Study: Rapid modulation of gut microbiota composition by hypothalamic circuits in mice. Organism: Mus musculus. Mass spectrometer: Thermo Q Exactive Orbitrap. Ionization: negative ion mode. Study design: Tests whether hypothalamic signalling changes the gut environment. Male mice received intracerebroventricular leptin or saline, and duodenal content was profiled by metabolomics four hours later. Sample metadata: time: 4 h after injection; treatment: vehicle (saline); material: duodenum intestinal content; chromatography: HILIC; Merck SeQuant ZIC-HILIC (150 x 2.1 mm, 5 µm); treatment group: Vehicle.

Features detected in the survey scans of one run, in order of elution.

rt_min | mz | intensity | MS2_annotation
4.93 | 80.9752 | 8.6e5 |
4.99 | 291.0985 | 1.2e6 |
4.99 | 421.1366 | 9.6e5 |
4.99 | 132.9931 | 8.3e5 |
5.04 | 91.0044 | 7.8e7 |
5.04 | 279.0390 | 1.0e7 |
5.10 | 289.0678 | 1.9e7 |
5.10 | 243.0624 | 1.2e7 |
5.10 | 306.0580 | 7.0e6 |
5.10 | 395.0960 | 4.2e6 |
5.10 | 758.3576 | 2.8e6 |
5.15 | 151.0273 | 1.2e8 |
5.15 | 303.0596 | 4.1e6 |
5.15 | 152.0243 | 1.8e6 |
5.15 | 214.0224 | 1.5e6 |
5.15 | 68.9958 | 9.5e5 |
5.21 | 666.3188 | 4.4e6 |
5.32 | 91.0044 | 8.9e7 |
5.32 | 173.0576 | 1.1e6 |
5.32 | 128.0366 | 9.8e5 |
5.37 | 163.0623 | 1.1e6 |
5.37 | 68.9958 | 8.6e5 |
5.48 | 92.0077 | 1.8e6 |
5.48 | 145.0154 | 1.4e6 |
5.53 | 61.9883 | 1.9e6 |
5.64 | 173.0100 | 1.3e6 |
5.96 | 514.2529 | 1.1e6 |
6.07 | 514.2849 | 2.4e8 |
6.07 | 128.5745 | 1.0e6 |
6.13 | 128.0365 | 8.5e5 |
6.18 | 512.2692 | 1.1e8 | C26H42NO7S-
6.18 | 357.0799 | 1.8e6 |
6.18 | 510.2528 | 1.6e6 |
6.24 | 203.0681 | 1.3e6 |
6.29 | 182.9894 | 3.1e7 |
6.29 | 228.9944 | 1.9e7 |
6.29 | 112.9870 | 5.4e6 |
6.29 | 209.0673 | 4.5e6 |
6.29 | 89.0250 | 4.2e6 |
6.29 | 128.0366 | 1.1e6 |
6.29 | 555.2741 | 1.0e6 |
6.40 | 91.0044 | 9.4e7 |
6.51 | 133.0155 | 1.7e6 |
6.51 | 528.2988 | 9.0e5 |
6.62 | 766.5425 | 1.9e6 |
6.62 | 508.2218 | 9.5e5 |
6.68 | 117.0206 | 1.3e6 |
6.79 | 742.5399 | 1.3e6 |
6.84 | 91.0043 | 9.9e7 |
6.95 | 833.5203 | 1.1e6 |
7.01 | 514.2529 | 2.2e6 |
7.06 | 514.2849 | 5.9e8 |
7.06 | 128.5745 | 2.5e6 |
7.17 | 512.2683 | 5.2e6 | C26H42NO7S-
7.17 | 313.0236 | 2.0e6 |
7.22 | 180.9823 | 2.6e6 |
7.28 | 149.9956 | 3.1e6 |
7.33 | 166.0190 | 6.9e6 |
7.33 | 288.6193 | 3.7e6 |
7.33 | 151.0623 | 1.9e6 |
7.33 | 197.0674 | 1.9e6 |
7.33 | 199.9974 | 1.2e6 |
7.38 | 267.0734 | 1.1e8 |
7.38 | 133.0155 | 7.3e6 |
7.38 | 117.0207 | 6.7e6 |
7.38 | 313.0789 | 3.8e6 | C11H13N4O7-
7.38 | 495.1188 | 1.4e6 |
7.38 | 135.0322 | 1.1e6 |
7.38 | 111.0213 | 8.8e5 |
7.44 | 91.0044 | 1.3e8 |
7.44 | 270.9457 | 2.2e7 |
7.44 | 89.0251 | 6.9e6 |
7.44 | 173.0101 | 3.4e6 |
7.44 | 80.9172 | 3.2e6 |
7.44 | 237.0255 | 2.9e6 |
7.44 | 348.0873 | 2.0e6 |
7.44 | 219.0151 | 1.6e6 |
7.44 | 99.0096 | 1.6e6 |
7.44 | 129.0206 | 1.5e6 |
7.44 | 142.9932 | 1.4e6 |
7.44 | 195.0517 | 1.2e6 |
7.44 | 142.9997 | 1.2e6 |
7.44 | 191.0205 | 9.7e5 |
7.49 | 182.9894 | 3.2e7 |
7.49 | 228.9944 | 2.4e7 |
7.49 | 175.0257 | 1.1e7 | C6H7O6-
7.49 | 112.9870 | 7.3e6 |
7.49 | 256.9490 | 2.3e6 |
7.49 | 254.9510 | 2.3e6 |
7.49 | 266.0879 | 2.1e6 |
7.49 | 128.0366 | 1.8e6 |
7.49 | 302.0068 | 1.6e6 |
7.49 | 283.0782 | 1.4e6 |
7.49 | 300.0089 | 1.3e6 |
7.49 | 786.5317 | 8.6e5 |
7.55 | 226.9970 | 1.3e7 |
7.55 | 89.0250 | 7.6e6 |
7.55 | 553.1010 | 7.0e6 |
7.55 | 126.9372 | 1.1e6 |
7.60 | 254.0155 | 1.2e7 |
7.60 | 170.9980 | 4.7e6 |
7.60 | 530.2784 | 4.1e6 |
7.60 | 61.9883 | 4.0e6 |
7.60 | 229.1560 | 2.3e6 |
7.60 | 225.0080 | 2.2e6 |
7.60 | 524.2775 | 1.4e6 |
7.60 | 132.8691 | 1.3e6 |
7.60 | 213.0081 | 1.0e6 |
7.66 | 436.2835 | 6.0e6 | C21H43NO6P-
7.66 | 152.0035 | 2.3e6 |
7.66 | 498.2891 | 1.2e6 |
7.66 | 595.2889 | 8.4e5 |
7.71 | 124.9927 | 3.7e7 |
7.71 | 301.0236 | 9.2e6 |
7.71 | 476.2781 | 7.0e6 |
7.71 | 204.1247 | 9.1e5 |
7.82 | 175.0258 | 5.8e8 |
7.82 | 351.0574 | 7.2e7 | C12H15O12-
7.82 | 480.3094 | 2.0e7 |
7.82 | 238.0208 | 1.4e7 |
7.82 | 478.2937 | 4.9e6 | LPE 18:1, C23H46NO7P [M-H]-
7.82 | 115.0050 | 3.8e6 |
7.82 | 309.0463 | 2.2e6 |
7.82 | 289.0175 | 1.5e6 |
7.82 | 690.3197 | 8.6e5 |
7.87 | 91.0044 | 1.5e8 |
7.87 | 452.2782 | 1.8e7 |
7.87 | 211.0021 | 3.9e6 |
7.87 | 628.3119 | 2.2e6 |
7.87 | 266.0878 | 1.3e6 | C9H16NO8-
7.87 | 243.0622 | 1.2e6 |
7.87 | 571.2897 | 1.1e6 | LPI 16:0, C25H49O12P [M-H]-
7.93 | 89.0250 | 6.9e6 |
7.98 | 226.9969 | 5.3e6 |
7.98 | 61.9883 | 3.9e6 |
7.98 | 117.0207 | 3.6e6 |
7.98 | 288.6193 | 1.6e6 |
7.98 | 231.9319 | 8.5e5 |
8.04 | 301.0234 | 3.7e6 |
8.09 | 124.9927 | 1.5e7 |
8.09 | 80.9656 | 8.6e6 |
8.09 | 850.5642 | 8.7e5 |
8.15 | 382.1006 | 2.4e6 | C14H16N5O8-
8.15 | 854.5950 | 1.0e6 |
8.20 | 826.5623 | 4.0e6 |
8.20 | 385.2458 | 9.9e5 |
8.26 | 300.1928 | 2.7e6 |
8.32 | 164.0727 | 1.4e7 |
8.32 | 174.0998 | 1.0e6 |
8.37 | 802.5621 | 3.7e6 | PC 34:2, C42H80NO8P [M+HCOO]-
8.37 | 830.5925 | 1.3e6 | PC 36:2, C44H84NO8P [M+HCOO]-
8.43 | 194.1042 | 3.2e7 |
8.43 | 334.1772 | 8.4e5 |
8.48 | 157.0378 | 2.4e7 |
8.48 | 330.2035 | 3.9e6 |
8.48 | 295.6090 | 1.1e6 |
8.53 | 91.0044 | 1.5e8 |
8.53 | 89.0251 | 5.4e6 |
8.53 | 130.0886 | 2.8e6 |
8.53 | 286.1770 | 2.4e6 |
8.53 | 371.2303 | 2.3e6 |
8.53 | 357.2145 | 1.6e6 |
8.53 | 318.1494 | 1.1e6 |
8.53 | 412.2202 | 8.8e5 |
8.53 | 427.2564 | 8.6e5 |
8.59 | 112.9870 | 5.4e6 |
8.59 | 61.9883 | 4.2e6 |
8.59 | 299.0984 | 3.1e6 | C10H19O10-
8.59 | 211.0288 | 1.6e6 |
8.59 | 128.0366 | 1.6e6 |
8.59 | 514.2841 | 1.5e6 |
8.59 | 289.0695 | 1.5e6 |
8.59 | 105.0205 | 1.3e6 |
8.59 | 231.9320 | 1.1e6 |
8.59 | 170.9979 | 1.0e6 |
8.59 | 235.1092 | 9.1e5 |
8.59 | 135.0313 | 8.4e5 |
8.64 | 182.9895 | 2.4e7 |
8.64 | 228.9945 | 1.6e7 |
8.64 | 364.1880 | 3.0e6 |
8.64 | 149.9956 | 2.1e6 |
8.64 | 254.0155 | 1.7e6 |
8.64 | 283.0782 | 1.7e6 |
8.69 | 201.1253 | 9.6e6 |
8.75 | 747.5672 | 5.5e6 |
8.75 | 235.0728 | 1.6e6 |
8.75 | 437.2174 | 1.1e6 |
8.75 | 401.2409 | 1.1e6 |
8.75 | 316.1879 | 1.1e6 |
8.75 | 288.6194 | 9.9e5 |
8.80 | 167.0221 | 4.0e7 |
8.80 | 80.9753 | 4.4e6 |
8.80 | 82.9724 | 1.6e6 |
8.80 | 737.5383 | 1.3e6 |
8.86 | 235.1091 | 2.3e6 |
8.86 | 588.3308 | 1.2e6 |
8.91 | 91.0044 | 1.5e8 |
8.91 | 256.0596 | 2.5e7 |
8.91 | 80.9753 | 2.1e7 |
8.91 | 160.8432 | 1.3e7 |
8.91 | 175.0258 | 6.3e6 | C6H7O6-
8.91 | 414.2359 | 5.6e6 | C18H32N5O6-
8.91 | 217.0490 | 4.6e6 |
8.91 | 450.2124 | 2.9e6 | C18H33ClN5O6-
8.91 | 282.0844 | 2.3e6 |
8.91 | 357.0893 | 1.7e6 |
8.91 | 283.0783 | 9.0e5 |
8.91 | 578.3023 | 8.9e5 |
8.96 | 82.9724 | 9.6e6 |
8.96 | 554.3029 | 7.2e6 |
8.96 | 564.3314 | 4.3e6 | LPC 18:2, C26H50NO7P [M+HCOO]-
8.96 | 231.1354 | 3.7e6 |
8.96 | 267.1116 | 1.5e6 |
8.96 | 308.1383 | 8.7e5 |
9.02 | 558.3342 | 1.1e7 |
9.02 | 568.3626 | 6.5e6 | LPC 18:0, C26H54NO7P [M+HCOO]-
9.02 | 556.3185 | 1.7e6 |
9.02 | 566.3473 | 1.1e6 |
9.07 | 296.6172 | 3.8e7 |
9.07 | 540.3300 | 1.4e7 | LPC 16:0, C24H50NO7P [M+HCOO]-
9.07 | 594.2414 | 5.0e6 |
9.07 | 297.6151 | 2.3e6 |
9.13 | 530.3017 | 2.5e7 |
9.13 | 265.1192 | 1.3e6 |
9.18 | 80.9753 | 5.5e7 |
9.18 | 217.0489 | 1.1e7 |
9.18 | 117.0208 | 2.1e6 |
9.18 | 148.0451 | 2.0e6 |
9.18 | 184.0213 | 1.7e6 |
9.18 | 128.0367 | 1.7e6 |
9.18 | 350.1096 | 9.7e5 |
9.24 | 70.9462 | 4.9e6 |
9.24 | 208.9352 | 2.5e6 |
9.24 | 210.9322 | 9.7e5 |
9.24 | 123.9506 | 8.9e5 |
9.29 | 215.0336 | 3.7e7 |
9.29 | 140.9772 | 4.7e6 |
9.29 | 142.9741 | 4.4e6 |
9.29 | 72.9433 | 4.0e6 |
9.29 | 195.9769 | 3.6e6 |
9.29 | 87.9733 | 3.2e6 |
9.29 | 193.9798 | 3.0e6 |
9.29 | 89.9704 | 2.1e6 |
9.29 | 197.9739 | 1.9e6 |
9.29 | 144.9711 | 1.3e6 |
9.29 | 125.9476 | 1.0e6 |
9.34 | 80.9753 | 6.5e7 |
9.34 | 70.9462 | 5.6e6 |
9.40 | 199.0384 | 1.2e6 |
9.40 | 80.9656 | 1.2e6 |
9.40 | 259.1297 | 1.2e6 |
9.45 | 245.0435 | 9.0e6 |
9.45 | 218.9658 | 2.0e6 |
9.51 | 160.8433 | 3.3e7 |
9.51 | 164.8372 | 9.8e6 |
9.51 | 187.1097 | 4.5e6 |
9.51 | 221.0937 | 2.5e6 |
9.51 | 158.8478 | 2.2e6 |
9.51 | 373.2095 | 1.4e6 | C16H29N4O6-
9.51 | 259.8159 | 1.0e6 |
9.51 | 409.1862 | 8.9e5 |
9.56 | 128.0366 | 2.1e6 |
9.56 | 293.1142 | 9.5e5 |
9.56 | 132.8691 | 9.0e5 |
9.61 | 133.0156 | 2.3e7 |
9.61 | 197.8087 | 1.0e7 |
9.61 | 226.9970 | 9.2e6 |
9.61 | 195.8117 | 7.9e6 |
9.61 | 61.9883 | 5.1e6 |
9.61 | 255.8222 | 3.3e6 |
9.61 | 257.8192 | 3.3e6 |
9.61 | 92.0078 | 3.2e6 |
9.61 | 105.0205 | 1.2e6 |
9.61 | 201.8028 | 1.1e6 |
9.61 | 126.9372 | 9.6e5 |
9.61 | 116.0730 | 9.0e5 |
9.66 | 91.0044 | 1.6e8 |
9.66 | 305.0180 | 3.2e6 |
9.66 | 343.1990 | 1.5e6 |
9.66 | 379.1756 | 1.4e6 |
9.66 | 231.1354 | 1.1e6 |
9.66 | 254.0154 | 9.6e5 |
9.72 | 150.0241 | 1.6e6 |
9.72 | 244.1303 | 1.4e6 |
9.72 | 258.1457 | 1.4e6 |
9.77 | 217.1198 | 4.8e6 |
9.77 | 251.1037 | 3.7e6 |
9.77 | 187.8618 | 1.0e6 |
9.83 | 117.0208 | 2.5e6 |
9.83 | 91.0016 | 1.4e6 |
9.88 | 215.0336 | 1.3e7 |
9.88 | 225.0622 | 6.3e6 |
9.88 | 179.0571 | 4.3e6 |
9.88 | 124.0087 | 3.9e6 |
9.88 | 242.0521 | 1.8e6 |
9.88 | 288.1563 | 1.4e6 |
9.94 | 180.0676 | 1.9e7 |
9.94 | 190.0947 | 1.5e6 |
9.94 | 418.1122 | 1.3e6 |
9.99 | 386.2046 | 1.2e6 |
10.04 | 162.0783 | 1.5e7 |
10.04 | 152.0495 | 2.5e6 |
10.04 | 251.1038 | 1.3e6 |
10.09 | 91.0044 | 1.8e8 |
10.09 | 174.0417 | 2.0e6 |
10.09 | 245.9843 | 1.0e6 |
10.15 | 80.9753 | 3.9e7 |
10.15 | 315.1675 | 8.9e5 |
10.20 | 160.8431 | 7.7e6 |
10.20 | 162.8402 | 7.2e6 |
10.20 | 197.8087 | 6.8e6 |
10.20 | 195.8116 | 5.5e6 |
10.20 | 199.8057 | 3.1e6 |
10.20 | 187.9426 | 1.1e6 |
10.20 | 259.8159 | 8.9e5 |
10.25 | 231.9320 | 1.1e7 |
10.25 | 182.9975 | 2.8e6 |
10.25 | 101.0254 | 2.3e6 |
10.25 | 232.9314 | 1.1e6 |
10.31 | 152.9970 | 2.4e6 |
10.36 | 254.9818 | 1.3e7 |
10.41 | 80.9753 | 5.4e7 |
10.41 | 117.0207 | 1.7e7 |
10.41 | 61.9883 | 9.6e6 |
10.41 | 185.0229 | 4.1e6 |
10.41 | 255.8222 | 3.4e6 |
10.41 | 115.0050 | 3.3e6 |
10.41 | 257.8192 | 3.0e6 |
10.41 | 195.0518 | 2.3e6 |
10.41 | 218.9657 | 2.2e6 |
10.41 | 173.0100 | 2.0e6 |
10.41 | 116.0730 | 9.5e5 |
10.41 | 208.9864 | 9.2e5 |
10.41 | 146.0293 | 9.1e5 |
10.41 | 173.0940 | 8.9e5 |
10.46 | 128.0366 | 4.7e6 |
10.46 | 154.9998 | 1.4e6 |
10.52 | 366.0801 | 5.7e6 |
10.52 | 206.1040 | 2.1e6 |
10.52 | 288.1562 | 1.1e6 |
10.57 | 91.0044 | 1.9e8 |
10.57 | 111.0213 | 5.3e6 |
10.57 | 209.0672 | 1.3e6 |
10.57 | 217.1199 | 1.0e6 |
10.57 | 151.0273 | 8.4e5 |
10.62 | 82.9724 | 8.6e6 |
10.62 | 130.0886 | 2.1e6 |
10.62 | 154.0157 | 8.9e5 |
10.67 | 118.9321 | 2.1e6 |
10.78 | 128.9609 | 1.5e8 |
10.78 | 296.8824 | 1.2e7 |
10.78 | 212.9216 | 1.1e7 |
10.78 | 380.8439 | 6.1e6 |
10.78 | 464.8049 | 2.3e6 |
10.78 | 548.7651 | 1.4e6 |
10.83 | 91.0044 | 2.0e8 |
10.83 | 128.9561 | 1.1e6 |
10.89 | 91.0043 | 2.0e8 |
10.89 | 148.0450 | 2.0e6 |
10.89 | 164.0727 | 1.8e6 |
10.89 | 291.9299 | 1.3e6 |
10.89 | 134.0485 | 8.5e5 |
10.94 | 207.9694 | 1.4e7 |
10.94 | 124.0125 | 1.2e6 |
10.99 | 124.0087 | 3.0e8 |
10.99 | 249.0222 | 3.9e7 |
10.99 | 125.0120 | 6.6e6 |
10.99 | 125.0080 | 2.2e6 |
10.99 | 79.9573 | 1.4e6 |
10.99 | 125.0057 | 9.8e5 |
11.05 | 93.0088 | 1.8e6 |
11.10 | 135.0313 | 5.2e6 |
11.10 | 130.0522 | 1.3e6 |
11.10 | 160.0626 | 1.3e6 |
11.15 | 118.0524 | 8.4e7 |
11.15 | 133.0155 | 3.0e7 |
11.15 | 123.0628 | 1.2e7 |
11.15 | 135.0315 | 6.3e6 |
11.15 | 61.9883 | 5.3e6 |
11.15 | 89.0251 | 5.2e6 |
11.15 | 231.9320 | 3.3e6 |
11.15 | 74.0249 | 2.9e6 |
11.15 | 331.1624 | 2.4e6 |
11.15 | 304.1513 | 1.4e6 |
11.15 | 274.1406 | 1.1e6 |
11.15 | 186.0392 | 1.1e6 |
11.15 | 173.0100 | 1.0e6 |
11.15 | 126.9372 | 9.4e5 |
11.15 | 500.2471 | 8.7e5 |
11.15 | 105.0205 | 8.7e5 |
11.15 | 72.0092 | 8.3e5 |
11.21 | 191.0504 | 1.5e6 |
11.21 | 237.0884 | 1.0e6 |
11.21 | 196.0292 | 8.4e5 |
11.26 | 88.0410 | 3.1e7 |
11.31 | 130.0634 | 1.4e8 |
11.31 | 245.0433 | 1.9e7 | C6H14O8P-
11.31 | 261.1315 | 1.6e7 |
11.31 | 176.0685 | 3.5e6 |
11.31 | 198.0503 | 1.5e6 |
